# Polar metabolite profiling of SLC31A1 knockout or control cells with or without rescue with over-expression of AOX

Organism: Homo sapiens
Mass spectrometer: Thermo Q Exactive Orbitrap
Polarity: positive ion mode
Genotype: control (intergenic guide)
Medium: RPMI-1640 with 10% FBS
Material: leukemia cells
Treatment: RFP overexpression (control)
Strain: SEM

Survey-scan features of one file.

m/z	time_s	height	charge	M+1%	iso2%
707.806	1072	8.9e5	-	-	-
917.763	1072	8.6e5	-	-	-
104.008	1072	7.9e5	-	-	-
581.836	1072	7.9e5	-	-	-
623.824	1072	7.2e5	-	-	-
959.750	1072	7.1e5	1	30	-
687.795	1072	6.7e5	-	-	-
771.776	1072	6.4e5	-	-	-
250.949	1072	6.3e5	-	-	-
910.719	1072	6.0e5	-	-	-
667.789	1072	5.2e5	-	-	-
678.763	1072	5.2e5	-	-	-
572.804	1072	5.2e5	-	-	-
422.884	1072	5.0e5	-	-	-
356.912	1072	5.0e5	-	-	-
527.886	1072	4.9e5	1	56	-
84.963	1072	4.8e5	-	-	-
855.757	1072	4.6e5	-	-	-
896.281	1072	4.5e5	-	-	-
583.809	1072	4.3e5	-	-	-
488.868	1072	4.3e5	-	-	-
614.806	1074	4.8e6	1	9	-
420.866	1074	2.3e6	-	-	-
694.841	1074	2.1e6	1	11	8
769.804	1074	1.3e6	-	-	-
358.917	1074	1.3e6	-	-	-
718.797	1074	1.1e6	-	-	-
605.791	1074	1.0e6	-	-	-
685.823	1074	1.0e6	-	-	-
169.980	1074	7.9e5	-	-	-
442.900	1074	7.1e5	-	-	-
674.831	1074	6.7e5	-	-	-
106.971	1074	5.6e5	-	-	-
541.820	1074	5.4e5	-	-	-
601.846	1074	5.4e5	-	-	-
740.779	1074	5.3e5	-	-	-
209.972	1074	5.1e5	-	-	-
466.840	1074	4.9e5	-	-	-
854.286	1074	4.7e5	-	-	-
168.946	1075	4.4e7	1	1	-
296.917	1075	1.0e7	1	5	2
464.881	1075	7.4e6	1	7	4
592.827	1075	5.7e6	-	-	-
548.866	1075	5.4e6	1	8	5
676.804	1075	5.1e6	1	10	5
314.902	1075	4.9e6	-	-	-
252.928	1075	4.7e6	-	-	-
235.921	1075	2.9e6	-	-	-
128.948	1075	2.8e6	-	-	-
358.891	1075	2.1e6	-	-	-
610.860	1075	2.0e6	1	12	8
928.755	1075	1.8e6	1	18	-
727.816	1075	1.4e6	-	-	-
864.777	1075	1.3e6	1	18	-
853.785	1075	1.3e6	1	17	-
780.795	1075	1.3e6	-	-	-
128.993	1075	1.2e6	-	-	-
937.774	1075	1.1e6	-	-	-
105.042	1075	8.0e5	-	-	-
234.908	1075	7.4e5	-	-	-
82.026	1075	7.2e5	-	-	-
499.827	1075	6.9e5	-	-	-
571.848	1075	6.7e5	-	-	-
886.758	1075	6.4e5	-	-	-
656.798	1075	6.2e5	-	-	-
633.847	1075	6.1e5	1	49	-
946.785	1075	6.0e5	-	-	-
404.885	1075	5.6e5	-	-	-
603.819	1075	5.1e5	-	-	-
813.769	1075	5.0e5	-	-	-
870.694	1075	4.9e5	-	-	-
561.826	1075	4.3e5	-	-	-
426.866	1075	4.2e5	-	-	-
320.903	1075	4.2e5	-	-	-
486.864	1077	8.6e6	1	7	-
526.883	1077	5.8e6	-	-	-
716.824	1077	5.3e6	-	-	-
800.806	1077	3.7e6	1	14	5
906.771	1077	3.5e6	-	-	-
884.788	1077	3.4e6	-	-	-
128.958	1077	3.0e6	-	-	-
968.769	1077	2.5e6	1	17	-
354.894	1077	1.7e6	-	-	-
274.935	1077	1.4e6	-	-	-
698.760	1077	1.4e6	-	-	-
778.823	1077	1.4e6	-	-	-
895.780	1077	1.4e6	-	-	-
875.768	1077	1.1e6	-	-	-
234.930	1077	8.8e5	-	-	-
950.732	1077	8.8e5	-	-	-
954.677	1077	8.6e5	-	-	-
612.833	1077	6.8e5	-	-	-
932.700	1077	6.7e5	-	-	-
625.782	1077	6.3e5	-	-	-
862.804	1077	6.1e5	-	-	-
655.829	1077	5.8e5	1	56	-
398.883	1077	5.8e5	-	-	-
274.898	1077	5.3e5	-	-	-
699.790	1077	4.7e5	1	52	-
711.750	1077	4.2e5	-	-	-
739.308	1077	4.1e5	2	143	-
539.847	1077	4.0e5	-	-	-
276.914	1078	1.7e6	-	-	-
696.815	1078	1.3e6	1	13	-
791.787	1078	1.0e6	-	-	-
487.841	1078	7.6e5	-	-	-
926.781	1078	6.0e5	-	-	-
84.963	1078	4.7e5	-	-	-
848.711	1078	4.2e5	-	-	-
128.960	1079	1.2e6	-	-	-
128.914	1079	9.5e5	-	-	-
842.794	1079	8.6e5	-	-	-
319.902	1079	7.0e5	-	-	-
425.867	1079	6.9e5	-	-	-
659.774	1079	4.5e5	-	-	-
758.812	1081	7.4e5	-	-	-
144.927	1082	2.0e6	-	-	-
128.993	1085	7.9e5	-	-	-
128.949	1091	1.4e6	-	-	-
568.782	1093	8.8e5	1	7	9
480.856	1093	7.2e5	-	-	-
670.801	1093	4.8e5	-	-	-
462.819	1094	1.8e6	1	5	11
502.812	1094	1.1e6	-	-	-
418.855	1094	9.5e5	-	-	-
440.837	1094	8.1e5	-	-	-
524.820	1094	5.0e5	-	-	-
648.818	1094	4.5e5	-	-	-
630.780	1094	4.1e5	-	-	-
290.884	1096	9.9e6	-	-	-
356.855	1096	5.1e6	1	5	6
396.847	1096	3.2e6	1	5	5
334.873	1096	1.6e6	1	5	-
502.838	1096	7.0e5	-	-	-
292.882	1096	6.9e5	-	-	-
564.837	1096	5.3e5	-	-	-
586.819	1096	4.8e5	-	-	-
692.779	1096	4.7e5	-	-	-
396.873	1096	4.5e5	-	-	-
250.892	1097	1.2e7	1	3	7
312.892	1099	7.6e5	1	5	-
268.902	1099	6.4e5	-	-	-
94.930	1099	5.7e5	-	-	-
542.858	1099	5.2e5	-	-	-
228.910	1099	5.2e5	-	-	-
584.756	1099	4.2e5	-	-	-
144.927	1100	4.1e7	1	1	6
184.920	1100	5.2e6	1	1	7
224.912	1100	9.4e5	-	-	-
478.793	1100	7.2e5	-	-	-
78.956	1102	2.9e6	-	-	-
306.857	1103	3.2e6	1	2	12
412.821	1103	1.1e6	-	-	-
266.866	1105	4.5e6	1	2	14
200.894	1105	1.9e6	-	-	-
372.828	1105	1.6e6	1	4	15
350.847	1105	6.1e5	-	-	-
160.901	1106	1.4e7	1	1	15
78.956	1106	2.9e6	-	-	-
282.839	1106	1.0e6	-	-	-
322.831	1106	8.6e5	-	-	-
388.803	1106	5.5e5	-	-	-
428.795	1106	4.0e5	-	-	-
176.875	1109	1.6e6	-	-	-
94.930	1109	1.0e6	-	-	-
168.946	1126	2.1e6	-	-	-
128.954	1190	1.8e6	-	-	-
